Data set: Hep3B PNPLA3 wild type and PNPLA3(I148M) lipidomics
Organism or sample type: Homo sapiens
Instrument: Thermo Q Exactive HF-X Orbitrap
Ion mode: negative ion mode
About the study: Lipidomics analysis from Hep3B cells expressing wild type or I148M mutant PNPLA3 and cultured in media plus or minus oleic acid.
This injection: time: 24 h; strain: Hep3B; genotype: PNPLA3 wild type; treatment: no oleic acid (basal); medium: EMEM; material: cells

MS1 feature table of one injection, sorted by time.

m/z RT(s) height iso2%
890.592 701 1.3e5 -
715.612 701 8.6e4 -
1531.078 701 8.0e4 -
864.577 702 3.9e5 -
858.524 702 2.4e5 -
900.498 702 1.7e5 -
509.494 702 7.7e4 -
904.535 703 1.2e5 -
1578.070 703 9.5e4 -
219.878 703 8.0e4 -
220.877 703 8.0e4 -
294.179 703 5.8e4 -
1493.126 703 1.1e5 -
1534.106 703 7.2e4 -
750.575 703 7.1e4 -
211.097 703 7.0e4 -
704.522 704 3.0e5 -
214.135 704 1.5e5 -
1587.136 704 1.4e5 -
812.582 704 6.7e4 -
1563.134 705 1.5e5 -
787.573 705 9.9e4 -
1555.166 706 2.5e5 -
1529.151 706 8.8e4 -
1590.152 706 8.0e4 -
1550.211 707 2.4e5 43
1517.144 707 1.1e5 -
804.210 707 1.1e5 -
738.586 708 3.9e5 -
921.568 708 1.4e5 -
933.579 708 1.4e5 -
1605.182 708 1.0e5 -
1611.143 708 9.9e4 -
1543.164 709 3.3e5 37
758.580 709 1.3e5 -
795.590 709 1.2e5 -
798.001 709 1.1e5 -
904.608 709 1.1e5 -
1523.098 709 1.1e5 -
1607.195 709 1.0e5 -
928.566 709 7.4e4 -
740.563 709 7.2e4 -
734.535 709 6.8e4 -
1612.153 710 2.0e5 55
829.022 710 1.3e5 -
207.149 710 8.6e4 -
495.479 710 7.0e4 -
280.983 710 6.0e4 -
214.434 710 2.1e5 -
1098.706 710 1.8e5 -
1637.156 710 1.0e5 -
821.668 710 9.5e4 -
835.573 710 8.3e4 -
1575.136 711 3.0e5 28
791.080 711 1.2e5 -
828.150 711 1.1e5 -
790.163 711 1.1e5 -
780.537 711 8.9e4 -
302.827 711 8.9e4 -
770.565 711 8.1e4 -
920.565 712 2.0e5 -
676.492 712 1.2e5 -
790.139 712 1.2e5 -
853.628 712 1.0e5 -
582.510 713 3.3e5 -
650.498 713 1.7e5 -
790.969 713 1.1e5 -
207.144 713 8.6e4 -
731.543 714 4.0e5 -
1574.133 714 3.4e5 -
899.566 714 2.5e5 -
1536.111 714 2.0e5 62
920.517 714 1.5e5 -
1601.152 714 1.3e5 -
797.080 714 8.8e4 -
757.557 714 8.0e4 -
790.647 715 2.3e5 -
1099.273 715 2.0e5 73
708.546 716 2.3e5 -
1550.112 716 2.0e5 -
1486.085 716 1.8e5 -
964.551 716 1.3e5 -
810.565 716 1.2e5 -
784.123 716 1.1e5 -
483.442 716 1.1e5 -
787.598 716 1.1e5 -
862.596 716 9.1e4 -
884.564 716 2.2e5 -
790.627 716 1.9e5 -
1600.149 716 1.5e5 -
860.553 716 1.3e5 -
1514.105 716 7.6e4 -
809.515 717 2.0e5 -
439.416 717 1.8e5 -
937.582 717 1.2e5 -
344.979 717 8.2e4 -
795.577 717 7.9e4 -
1548.108 718 3.0e5 -
1487.087 718 1.7e5 -
760.551 718 7.7e4 -
